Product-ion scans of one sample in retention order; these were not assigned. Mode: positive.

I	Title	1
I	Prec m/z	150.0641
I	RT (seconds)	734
# mz,Height
81.068,7
95.050,13
105.012,7
105.034,99
106.023,9
106.037,14
132.000,8
140.953,6
150.063,100

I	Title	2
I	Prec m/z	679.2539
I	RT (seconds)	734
# mz,Height
105.032,6
314.680,4
337.106,69
338.112,10
365.135,100
366.071,5
366.140,15
444.364,5
479.927,5
583.232,4
616.697,5

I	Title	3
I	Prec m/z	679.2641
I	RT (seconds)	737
# mz,Height
337.104,36
338.107,8
365.137,100
366.133,14

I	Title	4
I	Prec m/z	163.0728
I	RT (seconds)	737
# mz,Height
77.036,9
95.048,8
105.033,68
116.971,5
117.072,7
117.978,6
163.076,100

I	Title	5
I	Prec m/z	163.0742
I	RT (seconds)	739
# mz,Height
105.033,59
120.963,4
139.982,4
140.962,3
143.956,4
153.060,6
160.992,5
163.076,100

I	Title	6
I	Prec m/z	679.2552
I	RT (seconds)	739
# mz,Height
337.107,27
338.108,12
365.138,100
366.139,25
367.142,7

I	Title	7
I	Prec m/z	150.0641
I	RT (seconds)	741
# mz,Height
77.039,6
88.014,5
91.052,6
104.015,5
105.033,100
106.039,7
115.057,5
126.968,4
140.952,14
150.064,29

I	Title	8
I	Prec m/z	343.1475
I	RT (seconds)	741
# mz,Height
105.033,41
149.061,7
163.076,100
164.079,15

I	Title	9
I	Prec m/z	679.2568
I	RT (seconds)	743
# mz,Height
337.105,56
338.112,16
365.137,100
366.142,11
367.141,5
499.760,4

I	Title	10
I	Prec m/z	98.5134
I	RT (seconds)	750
# mz,Height
86.006,13
87.006,100
88.008,14
88.953,16
96.009,77

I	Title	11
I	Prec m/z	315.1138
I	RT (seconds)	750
# mz,Height
105.034,12
149.059,100
150.063,14

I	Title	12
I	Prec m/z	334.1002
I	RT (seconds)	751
# mz,Height
149.059,100
150.063,20

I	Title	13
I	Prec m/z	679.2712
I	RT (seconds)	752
# mz,Height
163.072,5
337.107,43
338.110,9
365.134,100
366.144,13
367.145,4

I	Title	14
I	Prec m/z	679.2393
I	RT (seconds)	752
# mz,Height
337.106,46
338.109,10
365.136,100
366.143,19

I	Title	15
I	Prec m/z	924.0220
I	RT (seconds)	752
# mz,Height
565.965,5
677.972,8
789.989,11
922.008,100

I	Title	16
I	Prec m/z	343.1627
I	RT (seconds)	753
# mz,Height
105.033,23
163.076,100
164.081,11

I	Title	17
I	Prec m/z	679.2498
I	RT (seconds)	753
# mz,Height
337.104,38
338.109,9
365.138,100
366.138,14
367.142,5

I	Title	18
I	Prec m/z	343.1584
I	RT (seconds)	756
# mz,Height
105.033,25
163.076,100
164.078,17

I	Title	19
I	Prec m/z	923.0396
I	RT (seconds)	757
# mz,Height
229.918,9
246.920,13
247.931,30
299.928,13
319.937,11
321.930,24
453.944,23
564.993,10
565.960,43
675.985,10
677.924,16
677.972,59
789.990,100
790.992,16

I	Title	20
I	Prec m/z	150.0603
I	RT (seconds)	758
# mz,Height
77.032,6
89.061,5
95.047,7
105.034,100
105.961,9
106.031,6
108.916,4
122.020,5
125.001,5
132.037,6
140.030,6
150.062,74

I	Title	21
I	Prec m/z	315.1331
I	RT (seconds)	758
# mz,Height
105.034,11
149.060,100
150.062,11

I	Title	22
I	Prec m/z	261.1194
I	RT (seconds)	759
# mz,Height
170.941,61
216.926,70
221.080,48
227.157,100
236.951,48
236.975,76
237.751,70
239.954,58
245.230,73
254.949,79

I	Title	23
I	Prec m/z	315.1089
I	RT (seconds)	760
# mz,Height
105.034,14
149.060,100
150.064,12

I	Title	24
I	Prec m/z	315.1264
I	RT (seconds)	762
# mz,Height
105.034,11
149.060,100
150.065,11

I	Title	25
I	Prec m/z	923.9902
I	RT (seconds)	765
# mz,Height
677.978,7
789.988,11
922.009,100

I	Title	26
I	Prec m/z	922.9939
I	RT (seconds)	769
# mz,Height
185.950,17
245.937,17
247.933,28
248.918,14
319.937,21
431.942,15
453.949,23
543.958,17
545.959,21
565.962,22
677.979,79
678.984,31
789.997,100
790.983,18

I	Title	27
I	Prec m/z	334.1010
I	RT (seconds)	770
# mz,Height
105.034,7
149.060,100
150.064,18

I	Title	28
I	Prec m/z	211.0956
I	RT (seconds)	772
# mz,Height
105.034,32
106.036,4
149.061,100
150.064,10
151.063,5
163.044,7
192.113,5
195.129,7

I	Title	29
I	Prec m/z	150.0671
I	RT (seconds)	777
# mz,Height
94.005,8
95.052,5
105.033,100
106.037,6
126.974,10
132.004,8
136.987,7
150.064,68

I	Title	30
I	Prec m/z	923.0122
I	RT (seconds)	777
# mz,Height
247.931,14
248.916,6
250.914,9
256.962,6
319.932,6
321.925,11
341.939,10
411.938,6
545.951,6
565.963,17
677.975,43
789.986,55
790.997,10
923.011,100

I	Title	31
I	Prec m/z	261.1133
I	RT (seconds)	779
# mz,Height
161.966,5
187.906,11
197.016,10
228.196,5
237.947,6
238.927,6
239.952,6
242.945,7
243.059,8
249.050,8
261.111,100

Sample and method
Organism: Homo sapiens
Instrument: maXis
Study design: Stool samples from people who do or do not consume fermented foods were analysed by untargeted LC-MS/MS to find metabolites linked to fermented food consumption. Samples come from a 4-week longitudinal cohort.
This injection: material: feces
Dataset: Danone fermentation study
Tags: fecal, fermentation, fermented foods
